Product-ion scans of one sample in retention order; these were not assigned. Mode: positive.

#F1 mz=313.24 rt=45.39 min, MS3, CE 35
- {98.964, 19}
- {123.290, 17}
- {139.057, 10}
- {151.067, 37}
- {168.985, 22}
- {171.002, 20}
- {267.376, 14}
- {269.289, 6}
- {270.937, 13}
- {295.218, 100}

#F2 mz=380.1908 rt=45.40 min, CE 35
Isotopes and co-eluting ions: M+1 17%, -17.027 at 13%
- {201.021, 2}
- {309.142, 3}
- {345.071, 100}
- {362.177, 5}
- {362.988, 5}

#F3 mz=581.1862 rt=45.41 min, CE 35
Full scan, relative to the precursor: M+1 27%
- {273.114, 74}
- {353.306, 16}
- {382.421, 22}
- {383.133, 23}
- {400.882, 5}
- {417.152, 24}
- {419.042, 99}
- {434.997, 55}
- {438.113, 14}
- {459.379, 100}
- {461.461, 34}
- {490.919, 7}
- {498.947, 22}
- {527.260, 10}
- {544.296, 16}
- {544.994, 77}
- {563.220, 74}

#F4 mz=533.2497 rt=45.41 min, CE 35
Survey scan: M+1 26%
- {296.143, 1}
- {353.324, 1}
- {371.315, 23}
- {413.110, 4}
- {442.297, 2}
- {460.168, 2}
- {471.444, 1}
- {479.158, 10}
- {497.274, 15}
- {498.081, 1}
- {515.306, 100}
- {516.270, 1}

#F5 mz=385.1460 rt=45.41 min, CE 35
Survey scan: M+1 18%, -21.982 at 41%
- {175.053, 2}
- {222.038, 3}
- {223.138, 24}
- {226.060, 3}
- {262.861, 2}
- {265.141, 7}
- {266.074, 7}
- {276.961, 15}
- {279.041, 1}
- {295.113, 100}
- {325.129, 38}
- {337.156, 3}
- {339.390, 2}
- {349.334, 11}
- {353.216, 2}
- {355.282, 2}
- {367.270, 89}

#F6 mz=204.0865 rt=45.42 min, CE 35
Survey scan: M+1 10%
- {95.968, 11}
- {96.930, 3}
- {110.071, 3}
- {113.936, 60}
- {122.113, 2}
- {125.933, 20}
- {126.848, 1}
- {137.988, 19}
- {144.038, 8}
- {144.881, 3}
- {150.030, 9}
- {156.051, 24}
- {163.023, 2}
- {167.975, 100}
- {186.021, 43}

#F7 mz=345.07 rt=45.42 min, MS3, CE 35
- {127.057, 5}
- {137.000, 2}
- {155.095, 2}
- {165.020, 7}
- {182.961, 100}
- {200.156, 2}
- {200.997, 17}
- {207.326, 4}
- {245.074, 4}
- {255.245, 2}
- {277.196, 2}
- {278.259, 26}
- {278.976, 16}
- {291.132, 18}
- {309.133, 2}
- {327.060, 13}

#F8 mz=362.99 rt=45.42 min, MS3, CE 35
- {298.170, 70}
- {329.206, 31}
- {344.046, 100}

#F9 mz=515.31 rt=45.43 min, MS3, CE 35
- {290.200, 1}
- {311.417, 2}
- {320.299, 3}
- {325.184, 1}
- {335.581, 2}
- {353.253, 3}
- {354.242, 8}
- {367.452, 5}
- {371.310, 100}
- {380.626, 2}
- {383.322, 1}
- {388.622, 1}
- {392.182, 3}
- {413.348, 9}
- {417.454, 2}
- {424.616, 3}
- {428.233, 1}
- {442.417, 5}
- {444.603, 1}
- {456.407, 6}
- {461.384, 10}
- {469.339, 5}
- {471.659, 3}
- {479.250, 44}
- {487.272, 1}
- {497.244, 99}
- {498.318, 28}

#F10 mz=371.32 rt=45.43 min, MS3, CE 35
- {298.355, 6}
- {307.209, 5}
- {325.409, 2}
- {354.040, 100}

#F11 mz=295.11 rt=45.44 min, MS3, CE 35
- {223.184, 100}
- {265.972, 10}
- {277.057, 23}

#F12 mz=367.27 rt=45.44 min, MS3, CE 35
- {105.295, 3}
- {189.230, 15}
- {207.081, 3}
- {223.178, 18}
- {224.125, 3}
- {277.225, 2}
- {307.432, 3}
- {331.227, 19}
- {336.926, 19}
- {339.250, 5}
- {349.169, 100}

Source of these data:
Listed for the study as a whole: food metagenome, blank sample
MS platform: LTQ-FT (Thermo Fisher Scientific)
Sample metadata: food: Honey; organism: food metagenome
Title: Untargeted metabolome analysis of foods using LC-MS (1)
